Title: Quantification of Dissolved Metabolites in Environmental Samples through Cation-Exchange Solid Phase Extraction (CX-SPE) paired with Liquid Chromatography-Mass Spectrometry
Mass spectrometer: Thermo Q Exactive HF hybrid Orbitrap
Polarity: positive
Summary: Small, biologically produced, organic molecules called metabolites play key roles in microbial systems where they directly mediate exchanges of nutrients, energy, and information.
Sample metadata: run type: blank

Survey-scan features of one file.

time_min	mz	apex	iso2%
5.38	61.049	2.1e4	-
5.38	102.055	1.9e4	-
5.38	370.186	1.9e4	-
5.38	217.089	1.8e4	-
5.38	191.129	1.6e4	-
5.38	152.107	1.5e4	-
5.40	150.091	2.0e4	-
5.40	299.160	2.0e4	-
5.40	247.166	1.9e4	-
5.40	340.123	1.9e4	-
5.40	335.978	1.8e4	-
5.40	255.207	1.8e4	-
5.40	354.337	1.8e4	-
5.40	245.150	1.6e4	-
5.40	251.223	1.6e4	-
5.40	135.067	1.6e4	-
5.41	352.047	1.9e4	-
5.41	289.176	1.9e4	-
5.41	178.986	1.8e4	-
5.41	179.093	1.5e4	-
5.43	216.095	2.5e4	-
5.43	163.087	1.6e4	-
5.44	141.114	2.0e4	-
5.44	219.047	1.6e4	-
5.44	392.192	1.5e4	-
5.44	433.241	1.5e4	-
5.44	209.013	1.5e4	-
5.46	164.093	2.1e4	-
5.46	113.060	2.1e4	-
5.46	228.215	2.0e4	-
5.46	140.959	1.9e4	-
5.46	464.993	1.6e4	-
5.47	372.961	2.5e4	-
5.47	331.202	2.3e4	-
5.47	663.454	2.2e4	-
5.47	169.097	2.0e4	-
5.47	257.165	2.0e4	-
5.47	127.062	2.0e4	-
5.49	99.081	2.0e4	-
5.49	179.126	1.3e4	-
